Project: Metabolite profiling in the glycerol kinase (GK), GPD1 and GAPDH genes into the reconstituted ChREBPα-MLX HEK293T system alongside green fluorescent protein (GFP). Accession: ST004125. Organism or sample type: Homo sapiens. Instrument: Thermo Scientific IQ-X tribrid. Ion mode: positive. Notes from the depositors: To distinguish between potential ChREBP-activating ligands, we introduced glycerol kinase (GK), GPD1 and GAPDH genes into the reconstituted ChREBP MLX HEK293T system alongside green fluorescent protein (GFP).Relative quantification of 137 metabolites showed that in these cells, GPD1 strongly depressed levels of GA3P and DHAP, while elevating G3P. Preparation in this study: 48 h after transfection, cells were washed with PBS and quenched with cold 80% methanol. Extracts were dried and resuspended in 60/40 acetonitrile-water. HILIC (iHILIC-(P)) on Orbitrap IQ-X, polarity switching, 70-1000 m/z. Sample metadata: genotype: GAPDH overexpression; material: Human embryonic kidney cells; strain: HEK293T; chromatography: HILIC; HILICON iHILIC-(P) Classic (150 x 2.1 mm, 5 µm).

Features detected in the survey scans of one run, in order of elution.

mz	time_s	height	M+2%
733.997	349	1.0e5	-
158.154	349	9.9e4	-
371.317	349	9.0e4	-
393.052	349	8.8e4	-
202.180	349	7.8e4	-
735.995	349	7.4e4	-
298.022	349	6.6e4	-
310.202	349	6.4e4	-
245.150	349	5.9e4	-
82.053	349	5.5e4	-
172.097	349	5.3e4	-
737.993	349	4.8e4	-
275.124	349	4.7e4	-
127.087	349	4.5e4	-
400.245	349	4.3e4	-
295.006	349	4.3e4	-
383.219	349	4.2e4	-
389.058	349	4.2e4	-
354.103	349	4.1e4	-
215.158	349	3.9e4	-
482.406	349	3.8e4	-
234.098	349	3.8e4	-
239.039	349	3.7e4	-
274.077	351	4.8e5	-
179.041	351	4.8e5	-
177.044	351	4.3e5	-
83.060	351	4.3e5	-
136.062	351	3.8e5	-
261.091	351	3.5e5	-
102.128	351	3.5e5	-
141.066	351	3.3e5	-
499.058	351	3.3e5	-
446.055	351	2.8e5	-
605.065	351	2.6e5	-
74.024	351	2.5e5	-
88.112	351	2.5e5	-
501.055	351	2.5e5	-
497.061	351	2.5e5	-
285.048	351	2.4e5	-
707.077	351	2.4e5	-
340.048	351	2.3e5	-
607.062	351	2.2e5	-
444.058	351	2.0e5	-
658.068	351	2.0e5	-
74.097	351	1.9e5	-
283.051	351	1.8e5	-
660.065	351	1.8e5	-
609.059	351	1.8e5	-
287.045	351	1.5e5	-
121.966	351	1.4e5	-
448.052	351	1.4e5	-
279.094	351	1.4e5	-
603.067	351	1.3e5	-
215.139	351	1.3e5	-
86.060	351	1.3e5	-
662.062	351	1.3e5	-
217.082	351	1.3e5	-
210.076	351	1.2e5	-
721.056	351	1.2e5	-
503.052	351	1.1e5	-
173.092	351	1.1e5	-
550.065	351	1.1e5	-
95.060	351	1.1e5	-
182.191	351	1.0e5	-
207.124	351	1.0e5	-
88.076	351	1.0e5	-
391.055	351	9.9e4	-
257.050	351	9.7e4	-
495.064	351	9.6e4	-
308.092	351	9.5e4	-
342.045	351	9.4e4	-
74.060	351	9.4e4	-
873.077	351	9.3e4	87
327.167	351	9.2e4	-
167.082	351	8.9e4	-
241.082	351	8.6e4	-
114.055	351	8.6e4	-
732.000	351	8.5e4	-
442.061	351	8.5e4	-
132.066	351	8.4e4	-
164.057	351	8.0e4	-
188.129	351	7.9e4	-
551.063	351	7.8e4	-
133.061	351	7.7e4	-
306.265	351	7.7e4	-
240.098	351	7.6e4	-
212.165	351	7.3e4	-
88.064	351	7.2e4	-
120.102	351	7.0e4	-
872.077	351	6.7e4	-
341.183	351	6.5e4	-
146.081	351	6.4e4	-
395.049	351	6.3e4	-
171.077	351	5.8e4	-
123.965	351	5.4e4	-
102.091	351	5.4e4	-
151.097	351	5.2e4	-
289.042	351	5.1e4	-
103.956	351	5.1e4	-
125.000	351	5.1e4	-
